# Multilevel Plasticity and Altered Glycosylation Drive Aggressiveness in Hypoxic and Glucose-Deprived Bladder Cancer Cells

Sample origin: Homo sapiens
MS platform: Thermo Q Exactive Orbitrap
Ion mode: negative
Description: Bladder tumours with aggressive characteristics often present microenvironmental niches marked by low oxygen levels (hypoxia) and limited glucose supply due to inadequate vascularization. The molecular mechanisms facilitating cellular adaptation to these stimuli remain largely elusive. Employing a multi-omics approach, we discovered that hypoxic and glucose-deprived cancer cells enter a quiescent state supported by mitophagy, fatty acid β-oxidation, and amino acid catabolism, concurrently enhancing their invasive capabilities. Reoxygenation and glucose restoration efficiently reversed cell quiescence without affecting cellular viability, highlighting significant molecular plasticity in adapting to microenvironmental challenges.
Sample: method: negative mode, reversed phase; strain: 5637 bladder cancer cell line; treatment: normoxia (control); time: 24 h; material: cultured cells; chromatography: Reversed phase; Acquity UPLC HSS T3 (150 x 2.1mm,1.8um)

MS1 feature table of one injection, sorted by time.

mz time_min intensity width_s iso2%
118.021 11.34 7.5e4 47 -
146.973 11.34 6.8e4 12 -
313.098 11.34 5.5e4 9 -
284.268 11.34 5.3e4 13 -
307.265 11.36 6.4e5 10 -
327.255 11.36 3.2e5 7 -
129.019 11.36 2.4e5 112 -
201.850 11.36 1.5e5 36 -
153.022 11.36 5.6e4 17 -
200.033 11.36 5.5e4 58 -
321.211 11.36 4.8e4 7 -
93.020 11.36 4.0e4 17 -
146.021 11.39 2.2e5 10 -
112.992 11.39 1.7e5 18 -
275.170 11.39 1.5e5 9 -
765.507 11.39 1.4e5 106 -
321.221 11.39 1.2e5 25 -
118.023 11.39 1.2e5 20 -
112.981 11.39 1.1e5 35 -
141.933 11.39 9.9e4 14 -
141.917 11.39 9.0e4 42 -
165.935 11.39 8.1e4 81 -
146.976 11.39 7.9e4 14 -
253.076 11.39 7.8e4 81 -
321.175 11.39 7.0e4 9 -
133.051 11.39 6.7e4 113 -
764.503 11.39 5.5e4 21 -
145.001 11.39 5.3e4 47 -
235.065 11.39 4.7e4 12 -
167.038 11.39 4.5e4 9 -
141.968 11.39 4.3e4 12 -
223.065 11.39 4.1e4 8 -
249.079 11.39 4.0e4 10 -
269.249 11.41 2.2e5 8 -
112.979 11.41 2.0e5 8 -
118.008 11.41 1.2e5 21 -
141.914 11.41 1.2e5 21 -
248.954 11.41 1.1e5 25 -
125.920 11.41 8.6e4 22 -
207.988 11.41 7.2e4 30 -
